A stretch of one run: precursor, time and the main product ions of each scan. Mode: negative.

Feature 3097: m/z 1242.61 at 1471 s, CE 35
469.44 4%, 816.64 2%, 900.54 10%, 901.56 11%, 902.61 3%, 918.59 100%, 919.68 43%, 929.70 3%, 930.58 4%, 931.61 3%, 942.65 14%, 943.62 10%, 944.44 3%, 947.67 3%, 960.57 51%, 961.67 25%, 984.62 4%, 990.52 2%, 1002.43 2%, 1003.61 5%, 1026.56 5%, 1027.59 7%, 1044.62 32%, 1045.58 30%, 1046.53 5%, 1062.59 95%, 1063.66 41%, 1080.48 3%, 1081.45 3%, 1122.45 6%, 1123.61 3%, 1152.93 4%, 1224.55 23%, 1225.50 26%, 1226.76 5%

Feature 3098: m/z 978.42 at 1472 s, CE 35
530.37 100%, 531.35 66%

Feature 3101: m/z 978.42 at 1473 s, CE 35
530.35 100%, 531.43 29%

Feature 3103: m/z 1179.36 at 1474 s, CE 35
642.53 67%, 998.48 86%, 1064.18 56%, 1161.65 100%

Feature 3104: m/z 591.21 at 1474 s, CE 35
427.31 7%, 444.31 8%, 462.42 3%, 476.37 4%, 555.09 2%, 556.25 29%, 573.26 100%

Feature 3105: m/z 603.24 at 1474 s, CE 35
241.15 7%, 364.28 8%, 411.98 4%, 414.29 2%, 430.30 84%, 438.33 4%, 456.53 2%, 474.18 52%, 513.13 6%, 556.92 5%, 559.30 100%, 585.24 18%, 595.01 3%

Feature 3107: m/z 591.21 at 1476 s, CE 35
444.26 8%, 462.32 4%, 476.29 4%, 556.31 36%, 573.26 100%, 574.34 3%

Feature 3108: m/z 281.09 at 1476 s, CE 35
112.83 3%, 119.05 3%, 130.73 2%, 191.02 8%, 195.06 2%, 219.01 4%, 221.03 3%, 233.11 2%, 235.11 100%, 237.04 12%, 245.22 5%, 253.19 6%, 263.03 8%

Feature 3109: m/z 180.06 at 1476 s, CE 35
60.07 16%, 70.86 19%, 88.86 11%, 89.65 8%, 102.04 7%, 107.21 3%, 108.95 6%, 112.84 8%, 114.17 6%, 119.33 22%, 119.97 30%, 123.87 22%, 130.97 3%, 132.10 5%, 134.09 5%, 135.13 9%, 136.27 4%, 137.95 9%, 143.83 100%, 149.89 18%, 151.95 16%, 152.93 6%, 160.24 6%, 162.15 30%, 164.97 10%

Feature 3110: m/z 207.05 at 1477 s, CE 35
128.98 3%, 160.95 100%, 163.11 9%, 176.98 2%, 178.97 3%, 189.05 5%

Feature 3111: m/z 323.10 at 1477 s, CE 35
101.07 7%, 112.93 32%, 125.09 3%, 142.83 5%, 161.25 8%, 178.83 10%, 218.96 8%, 221.30 10%, 232.82 12%, 233.42 11%, 235.06 23%, 249.01 14%, 263.18 18%, 267.20 4%, 277.14 100%, 279.05 8%, 281.46 15%, 293.16 23%, 305.16 62%

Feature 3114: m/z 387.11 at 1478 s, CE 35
341.17 100%

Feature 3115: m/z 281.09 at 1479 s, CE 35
88.97 3%, 101.08 2%, 113.03 2%, 155.01 2%, 179.07 2%, 206.99 4%, 219.11 2%, 233.07 3%, 235.15 100%, 237.03 4%, 251.04 5%, 263.20 11%

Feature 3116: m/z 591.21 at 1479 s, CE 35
444.21 9%, 462.29 5%, 476.33 5%, 546.02 3%, 556.27 32%, 573.27 100%

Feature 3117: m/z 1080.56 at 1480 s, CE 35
469.25 2%, 900.50 7%, 901.51 5%, 918.55 100%, 942.59 8%, 960.60 30%, 972.61 10%, 973.45 3%, 990.62 29%, 1044.65 3%, 1062.53 22%, 1063.45 9%

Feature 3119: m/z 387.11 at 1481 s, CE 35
161.03 2%, 341.16 100%

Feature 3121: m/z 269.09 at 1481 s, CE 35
88.88 50%, 112.99 2%, 118.91 3%, 142.96 3%, 160.92 7%, 179.01 100%, 194.99 3%, 223.11 3%, 225.16 2%, 239.19 3%, 251.12 6%

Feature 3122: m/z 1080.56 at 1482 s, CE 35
900.45 13%, 901.65 5%, 918.63 100%, 942.53 5%, 960.53 28%, 972.56 11%, 973.62 3%, 990.65 25%, 1044.48 5%, 1062.58 19%, 1063.65 4%

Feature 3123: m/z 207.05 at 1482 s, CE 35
129.02 6%, 161.06 100%, 163.06 13%, 177.05 4%, 178.99 5%, 189.05 5%

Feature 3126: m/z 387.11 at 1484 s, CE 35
161.04 2%, 341.12 100%

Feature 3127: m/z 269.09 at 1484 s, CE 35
88.97 37%, 142.99 4%, 160.98 3%, 179.00 100%, 209.09 2%, 225.10 2%, 233.09 2%, 239.01 3%, 251.22 6%

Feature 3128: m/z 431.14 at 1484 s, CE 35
160.91 8%, 178.98 4%, 341.13 100%, 385.12 2%

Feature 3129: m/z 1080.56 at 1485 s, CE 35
900.50 10%, 901.48 4%, 918.50 100%, 942.61 7%, 960.58 28%, 972.59 7%, 990.53 22%, 1044.58 4%, 1062.58 20%, 1063.49 5%

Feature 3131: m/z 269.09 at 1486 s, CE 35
88.95 44%, 142.86 3%, 160.94 5%, 179.03 100%, 209.16 3%, 223.16 2%, 225.17 2%, 239.04 3%, 241.00 3%, 251.15 3%

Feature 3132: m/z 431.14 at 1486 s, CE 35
161.09 5%, 179.00 3%, 305.05 2%, 341.22 100%

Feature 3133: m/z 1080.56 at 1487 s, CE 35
469.43 3%, 900.42 5%, 901.33 9%, 901.96 4%, 902.61 6%, 918.57 85%, 919.61 100%, 942.46 7%, 943.41 8%, 960.60 23%, 961.71 32%, 973.67 10%, 974.49 3%, 990.51 17%, 991.63 23%, 1033.45 3%, 1045.39 4%, 1062.54 9%, 1063.54 22%, 1064.65 5%

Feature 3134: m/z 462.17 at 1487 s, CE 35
427.20 34%, 444.22 100%

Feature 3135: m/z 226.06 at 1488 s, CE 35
131.14 3%, 154.22 2%, 164.93 2%, 179.06 16%, 180.05 100%, 180.94 3%, 182.14 6%, 198.09 2%

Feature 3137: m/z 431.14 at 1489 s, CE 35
160.97 5%, 179.03 3%, 305.15 2%, 341.21 100%

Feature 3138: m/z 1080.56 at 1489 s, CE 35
900.63 10%, 901.56 20%, 902.46 4%, 918.57 96%, 919.61 100%, 942.62 11%, 943.60 7%, 944.75 2%, 960.54 50%, 961.57 40%, 972.58 4%, 973.69 15%, 974.53 2%, 990.58 28%, 991.61 31%, 1019.89 3%, 1062.65 22%, 1063.52 34%, 1064.23 2%

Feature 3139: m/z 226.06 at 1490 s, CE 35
70.70 4%, 126.12 3%, 143.06 2%, 167.15 7%, 178.96 15%, 180.05 100%, 207.02 8%, 208.26 8%

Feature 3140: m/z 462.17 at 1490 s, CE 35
427.24 38%, 444.28 100%

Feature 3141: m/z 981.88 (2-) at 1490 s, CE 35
668.85 17%, 690.80 22%, 771.78 2%, 792.32 7%, 814.51 23%, 827.38 5%, 836.48 100%, 849.36 24%, 880.07 11%, 889.04 4%, 891.71 4%, 950.80 4%, 959.92 11%, 1050.53 4%, 1217.22 3%, 1217.90 3%, 1338.31 4%, 1382.59 6%, 1487.56 4%, 1673.69 8%

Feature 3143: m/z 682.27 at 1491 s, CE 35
422.21 6%, 466.24 4%, 478.34 20%, 479.38 26%, 522.27 23%, 523.40 55%, 549.34 3%, 567.27 100%, 594.37 3%, 620.28 6%, 638.42 60%, 664.34 16%

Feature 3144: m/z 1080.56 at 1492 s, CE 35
859.84 2%, 899.89 2%, 900.51 9%, 901.51 14%, 902.57 4%, 918.50 100%, 919.67 74%, 942.53 13%, 943.55 9%, 960.61 29%, 961.57 29%, 972.49 9%, 973.44 4%, 990.57 31%, 991.50 15%, 1033.75 2%, 1044.78 3%, 1045.56 3%, 1062.51 20%, 1063.53 26%, 1064.66 3%

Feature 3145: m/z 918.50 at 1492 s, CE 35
354.38 16%, 451.33 6%, 469.36 9%, 576.47 6%, 654.66 2%, 672.43 4%, 742.63 7%, 785.58 2%, 786.56 13%, 803.54 35%, 874.57 3%, 883.49 4%, 900.55 100%, 901.57 32%

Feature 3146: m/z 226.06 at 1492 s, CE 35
89.20 5%, 99.21 3%, 140.06 4%, 178.14 3%, 179.10 10%, 180.06 100%, 181.90 15%, 195.99 6%

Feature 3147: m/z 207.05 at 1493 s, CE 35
128.92 4%, 161.01 100%, 163.03 6%, 177.18 2%, 179.02 5%, 189.07 5%

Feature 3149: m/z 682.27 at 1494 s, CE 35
422.29 4%, 466.16 2%, 478.29 27%, 479.28 24%, 522.28 23%, 523.36 62%, 549.39 3%, 558.30 2%, 567.36 100%, 594.29 6%, 620.40 5%, 638.39 59%, 664.36 14%

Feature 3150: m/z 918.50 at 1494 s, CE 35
336.22 3%, 354.35 11%, 451.32 7%, 469.44 12%, 576.44 4%, 597.41 3%, 654.38 3%, 742.57 4%, 785.75 3%, 786.46 9%, 803.04 3%, 803.65 30%, 883.60 4%, 900.52 100%, 901.51 44%

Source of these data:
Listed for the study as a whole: food metagenome, blank sample
MS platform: LTQ-FT (Thermo Fisher Scientific)
Sample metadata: food: Lactic acid bacteria beverages; organism: food metagenome
Title: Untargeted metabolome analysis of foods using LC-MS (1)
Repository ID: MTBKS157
